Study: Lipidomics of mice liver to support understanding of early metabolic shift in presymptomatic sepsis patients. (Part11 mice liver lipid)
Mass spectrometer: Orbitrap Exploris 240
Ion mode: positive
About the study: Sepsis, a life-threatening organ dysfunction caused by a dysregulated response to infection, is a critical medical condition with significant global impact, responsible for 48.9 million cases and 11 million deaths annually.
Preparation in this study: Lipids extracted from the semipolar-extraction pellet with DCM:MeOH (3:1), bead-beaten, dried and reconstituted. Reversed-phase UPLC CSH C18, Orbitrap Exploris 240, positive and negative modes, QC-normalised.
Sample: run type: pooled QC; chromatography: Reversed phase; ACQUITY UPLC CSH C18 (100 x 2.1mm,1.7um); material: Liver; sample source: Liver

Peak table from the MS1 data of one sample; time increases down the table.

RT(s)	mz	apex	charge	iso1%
134	431.159	9.5e5	1	27
134	490.232	6.3e5	1	37
134	388.394	6.0e5	-	-
134	617.399	5.1e5	1	28
136	690.141	3.6e6	1	59
136	718.172	1.5e6	1	65
136	732.188	4.8e5	1	65
136	568.155	3.3e6	1	49
136	561.053	1.3e6	1	44
136	545.079	8.9e5	1	55
136	582.172	7.4e5	1	46
138	445.120	2.3e6	1	42
138	494.173	8.1e5	1	41
139	538.387	8.4e5	1	31
139	725.278	4.5e5	1	49
140	480.157	3.5e6	1	42
140	547.083	1.6e6	1	42
140	623.063	5.2e5	1	44
140	424.415	4.7e5	1	33
141	463.131	3.5e6	1	40
141	704.193	2.5e6	1	63
141	415.037	3.9e5	1	40
141	669.156	3.9e5	1	62
142	732.224	4.9e5	1	51
142	687.166	4.6e5	1	62
142	760.255	4.2e5	1	71
142	587.389	3.9e5	1	42
143	597.116	2.4e6	1	55
143	579.106	1.2e6	1	51
143	643.414	9.6e5	1	40
144	690.141	3.8e6	1	63
144	718.172	1.4e6	1	69
144	746.203	6.4e5	1	62
144	732.188	3.7e5	1	66
145	538.150	2.6e6	-	-
145	596.223	2.6e6	1	51
145	297.082	2.4e6	-	-
145	299.062	1.5e6	-	-
145	357.049	1.1e6	1	29
145	610.239	7.6e5	1	52
145	431.384	6.4e5	1	20
145	540.148	6.0e5	1	39
145	568.192	5.4e5	1	58
145	298.082	4.6e5	-	-
145	433.083	4.3e5	1	21
145	359.028	4.0e5	1	30
145	281.051	4.0e5	1	24
145	300.061	3.9e5	-	-
145	489.146	3.7e5	1	42
145	559.131	4.1e6	1	52
145	575.105	2.6e6	1	48
145	228.196	4.2e5	-	-
145	459.416	4.1e5	1	27
149	704.193	9.8e5	1	69
150	405.245	2.9e6	-	-
150	406.252	2.2e6	1	28
153	614.143	2.6e6	1	55
153	597.116	1.8e6	1	55
153	642.174	6.6e5	1	59
155	485.055	2.1e6	1	36
155	429.089	5.4e6	1	40
155	464.126	4.6e6	1	42
155	547.402	4.9e5	1	31
158	704.193	8.0e5	1	68
158	410.399	7.0e5	1	31
158	461.115	3.8e5	1	43
159	519.139	1.7e6	1	50
159	627.419	1.4e6	1	39
160	690.140	4.2e5	1	57
167	582.208	1.8e6	1	49
167	519.139	1.6e6	1	46
167	559.132	8.3e5	1	44
167	575.106	6.4e5	1	49
167	552.403	5.1e5	1	38
171	614.142	1.0e6	1	52
171	704.193	7.9e5	-	-
171	706.192	3.6e5	1	37
174	652.123	4.9e6	-	-
174	207.033	4.7e6	-	-
174	226.042	2.6e6	-	-
175	268.978	4.6e6	-	-
175	227.452	3.9e6	-	-
175	577.127	3.6e6	-	-
175	315.093	3.0e6	-	-
175	375.095	2.9e6	-	-
175	644.208	2.4e6	-	-
175	674.237	2.1e6	-	-
175	248.059	3.8e6	-	-
175	430.089	3.7e6	-	-
175	655.207	3.4e6	-	-
175	227.448	2.6e6	-	-
176	359.028	3.8e6	-	-
176	519.139	2.4e6	-	-
176	227.022	4.2e6	-	-
176	673.240	3.3e6	-	-
178	764.158	1.6e6	1	50
180	463.130	5.5e5	-	-
181	579.105	1.2e6	-	-
181	515.329	6.5e5	-	-
181	214.918	3.8e5	-	-
182	616.140	3.6e6	1	33
182	642.174	1.5e6	1	50
182	704.192	8.1e5	1	68
182	760.257	6.4e5	1	73
182	300.145	4.7e5	-	-
182	371.240	4.4e5	-	-
182	615.142	4.3e6	-	-
182	598.118	5.7e5	-	-
182	282.905	4.7e5	-	-
182	732.224	4.4e5	-	-
183	733.224	3.6e5	-	-
184	778.212	6.7e5	-	-
184	780.209	5.2e5	1	40
185	688.161	2.9e6	1	70
185	671.135	2.1e6	1	62
185	653.124	6.8e5	-	-
185	716.192	5.8e5	1	54
185	779.211	5.8e5	-	-
185	654.124	4.6e5	1	64
186	559.131	5.0e5	1	51
186	575.106	3.6e5	1	54
186	792.191	7.9e5	-	-
186	820.221	6.9e5	1	71
186	794.190	5.5e5	-	-
186	319.263	4.7e5	-	-
187	764.159	2.7e6	1	74
187	729.122	4.5e5	-	-
187	730.123	3.8e5	-	-
187	591.462	3.6e5	1	48
187	429.279	5.1e5	1	25
187	427.290	4.8e5	1	43
188	443.268	3.8e6	1	25
188	741.640	2.7e6	-	-
188	769.574	2.3e6	1	45
188	763.566	2.0e6	1	54
188	746.596	1.5e6	-	-
188	741.582	1.4e6	1	42
188	853.538	8.2e5	1	52
188	768.579	5.1e5	-	-
188	785.598	4.9e5	-	-
188	818.565	4.5e5	1	51
188	770.535	4.0e5	-	-
188	786.600	4.0e5	-	-
188	785.547	3.8e5	-	-
189	739.606	3.0e6	1	50
189	359.316	2.3e6	1	21
189	341.305	1.5e6	1	28
189	397.272	1.0e6	1	20
189	791.548	9.7e5	1	59
189	371.240	8.3e5	1	28
189	557.444	8.2e5	-	-
189	464.162	4.5e5	-	-
189	376.342	3.7e5	-	-
189	690.139	1.4e6	1	72
189	511.256	1.3e6	1	26
189	448.100	6.6e5	-	-
189	840.159	3.5e5	1	64
190	770.668	1.8e6	1	50
190	798.699	1.6e6	1	41
190	357.049	8.8e5	1	28
190	373.081	7.0e5	1	33
190	784.684	5.0e5	1	49
190	797.702	3.9e5	-	-
190	769.671	3.7e5	-	-
191	579.105	1.0e6	1	51
191	480.405	4.8e5	-	-
191	718.171	4.0e5	-	-
191	642.175	3.3e6	1	53
191	597.116	1.6e6	-	-
191	598.116	1.1e6	-	-
191	599.114	8.7e5	-	-
191	656.191	8.4e5	1	54
192	288.922	4.8e5	-	-
193	527.159	3.5e5	-	-
193	449.115	4.8e6	1	24
193	564.251	2.3e6	1	50
193	359.029	1.6e6	1	25
193	203.086	1.1e6	-	-
193	543.133	9.7e5	-	-
193	462.147	5.2e5	-	-
193	536.220	5.2e5	-	-
193	227.452	3.9e5	-	-
194	658.205	2.8e6	-	-
194	659.203	2.2e6	1	66
194	635.127	1.3e6	1	65
194	686.236	1.1e6	1	66
194	203.081	6.8e5	-	-
194	523.096	6.8e5	-	-
194	548.220	6.0e5	-	-
194	281.053	4.6e5	-	-
195	537.149	3.0e6	1	48
195	391.284	1.7e6	1	31
195	464.374	1.1e6	1	44
195	436.343	8.1e5	-	-
195	536.165	7.4e5	-	-
195	413.266	6.6e5	-	-
195	360.363	5.4e5	-	-
195	575.105	4.3e6	1	53
195	415.037	2.9e6	1	35
195	596.223	2.7e6	1	54
195	580.192	9.9e5	1	60
195	621.101	9.2e5	-	-
195	622.103	6.7e5	1	44
196	507.103	3.7e6	1	47
196	505.086	1.1e6	1	38
196	552.161	5.3e5	1	55
196	489.055	3.8e5	-	-
197	778.211	4.5e6	1	74
197	670.242	2.9e6	1	56
197	431.068	2.1e6	1	38
197	299.062	1.2e6	1	19
197	684.257	1.2e6	-	-
197	642.210	6.8e5	1	55
197	241.074	6.0e5	-	-
197	633.150	3.3e6	1	53
197	649.124	2.4e6	1	58
197	764.159	9.8e5	1	67
197	685.258	9.0e5	1	55
197	633.190	6.4e5	1	33
197	653.124	5.9e5	-	-
198	688.161	2.3e6	1	60
199	393.298	3.2e6	1	24
199	416.373	2.0e6	1	28
199	444.405	1.8e6	1	33
199	259.190	1.5e6	1	15
199	409.272	8.0e5	1	24
199	430.389	7.3e5	1	26
199	840.159	3.7e5	1	83
200	594.158	2.6e6	-	-
203	524.130	7.9e5	1	52
204	778.211	2.2e6	1	72
204	806.243	3.9e5	-	-
205	506.209	2.8e6	1	40
205	461.151	2.6e6	1	44
205	482.173	1.3e6	1	25
205	499.107	1.2e6	1	36
205	239.095	1.1e6	-	-
205	221.084	9.5e5	-	-
205	375.095	6.6e5	-	-
205	483.134	6.3e5	1	40
206	299.062	4.3e6	-	-
206	298.082	1.7e6	-	-
206	281.051	1.3e6	1	19
206	299.078	9.3e5	1	18
206	300.061	8.3e5	-	-
206	415.037	7.3e5	1	33
206	301.058	6.2e5	-	-
206	633.149	5.2e6	1	57
206	670.241	4.6e6	1	61
206	649.124	3.8e6	1	58
206	611.168	3.4e6	-	-
206	684.257	3.3e6	1	57
206	723.588	3.2e6	1	45
206	429.089	2.9e6	1	35
206	362.298	2.6e6	2	53
206	612.168	2.2e6	-	-
206	202.078	2.2e6	1	15
206	613.167	1.5e6	1	32
206	447.099	1.5e6	1	35
206	503.107	1.4e6	-	-
206	504.108	7.4e5	-	-
206	505.106	4.5e5	1	35
206	203.086	4.3e5	-	-
206	642.209	4.3e5	1	63
207	635.127	2.3e6	1	50
207	673.220	9.0e5	-	-
207	640.231	8.4e5	1	60
207	566.176	8.3e5	1	34
207	674.217	6.8e5	1	44
207	688.231	3.9e5	-	-
208	658.203	3.6e6	1	61
208	595.136	1.6e6	1	56
208	651.101	1.3e6	1	59
208	672.220	1.2e6	-	-
210	779.212	1.5e6	-	-
210	781.210	5.7e5	-	-
210	671.135	5.4e5	1	68
210	716.193	5.1e5	1	73
212	690.138	7.9e5	1	62
212	546.407	7.8e5	-	-
212	473.318	5.6e5	-	-
213	368.425	1.7e6	1	28
213	388.394	1.2e6	1	35
214	580.192	5.2e6	1	59
214	559.074	3.7e6	1	46
214	503.107	3.5e6	1	49
214	300.061	1.8e6	-	-
214	301.058	1.6e6	-	-
214	543.101	1.1e6	1	45
214	565.161	8.9e5	-	-
214	224.063	6.9e5	-	-
214	632.193	6.0e5	1	39
214	248.059	6.0e5	-	-
214	225.061	5.5e5	-	-
214	633.150	5.4e5	1	51
214	505.086	4.8e5	-	-
214	282.905	4.4e5	-	-
214	482.405	4.2e5	-	-
214	223.064	4.2e6	-	-
214	281.052	2.1e6	1	19
214	225.043	1.5e6	-	-
214	564.160	1.2e6	-	-
214	227.022	7.7e5	-	-
214	740.221	4.1e5	-	-
214	207.033	3.9e5	-	-
214	228.105	3.8e5	-	-
214	803.142	3.7e5	-	-
214	227.450	3.6e5	-	-
215	202.078	4.6e6	1	11
215	297.082	3.2e6	1	26
215	203.086	8.5e5	-	-
215	552.160	8.3e5	1	53
215	839.179	5.7e5	1	77
216	484.134	7.2e5	-	-
216	852.230	5.6e5	1	74
216	838.178	5.3e5	-	-
216	499.107	1.8e6	1	44
216	483.134	1.2e6	-	-
216	506.209	3.8e5	-	-
217	723.588	2.4e6	1	51
218	688.162	2.1e6	1	58
218	362.298	1.3e6	2	51
218	716.193	5.4e5	1	62
218	312.326	3.9e5	1	21
220	476.329	2.2e6	1	31
220	504.360	2.0e6	1	31
220	838.559	4.5e5	-	-
221	459.303	2.3e6	-	-
221	762.179	1.6e6	-	-
221	518.376	7.9e5	-	-
221	764.180	7.3e5	1	43
222	540.426	5.1e6	-	-
223	729.225	5.1e6	-	-
224	728.229	3.2e6	-	-
224	227.022	5.4e6	-	-
224	268.978	5.2e6	-	-
224	360.028	5.0e6	-	-
224	651.147	4.3e6	-	-
224	743.240	4.2e6	-	-
224	281.051	3.9e6	-	-
225	716.228	4.9e6	1	63
225	225.061	3.7e6	-	-
225	227.451	3.6e6	-	-
226	577.126	2.6e6	-	-
227	521.118	5.0e6	-	-
227	523.117	2.5e6	-	-
227	522.118	3.6e6	-	-
227	764.178	1.4e6	-	-
228	649.123	3.9e6	1	57
228	670.241	1.9e6	-	-
228	790.559	9.6e5	-	-
228	503.107	8.6e5	-	-
229	854.228	5.3e5	-	-
229	572.422	1.0e6	-	-
229	852.230	8.5e5	-	-
229	300.145	5.2e5	-	-
229	354.410	4.4e5	-	-
231	814.558	4.1e5	1	61
231	389.397	3.8e5	-	-
231	612.164	1.5e6	1	53
232	709.146	1.1e6	-	-
232	710.146	9.1e5	1	58
232	670.152	8.6e5	1	49
232	492.193	5.1e5	1	47
233	669.155	1.1e6	-	-
235	338.342	2.6e6	1	26
235	340.394	1.4e6	1	25
235	860.543	3.8e5	1	53
235	624.519	3.7e5	1	34
236	716.193	2.3e6	1	61
236	730.213	3.8e5	-	-
237	744.224	1.9e6	1	65
237	653.123	4.0e5	-	-
237	709.090	3.6e5	1	57
239	614.163	3.7e5	-	-
241	669.154	4.1e6	1	59
241	850.178	1.3e6	1	83
241	586.438	5.6e5	1	24
241	878.210	5.0e5	1	85
241	838.555	4.2e5	-	-
241	513.349	3.7e5	1	34
242	760.254	3.0e6	1	70
242	709.147	3.0e6	1	69
242	746.238	2.9e6	1	63
242	725.120	1.4e6	-	-
242	726.121	1.1e6	1	72
242	805.120	5.9e5	1	80
242	864.194	5.1e5	1	79
242	708.186	4.1e5	-	-
242	764.180	6.6e5	1	58
242	841.499	3.8e5	1	41
243	836.543	1.7e6	1	50
243	429.089	6.3e5	-	-
244	538.181	2.7e6	1	51
244	880.262	4.4e5	1	70
245	852.230	3.9e6	1	77
245	664.286	1.2e6	1	63
245	447.099	4.0e5	-	-
245	492.405	4.0e5	-	-
246	612.164	1.1e6	1	58
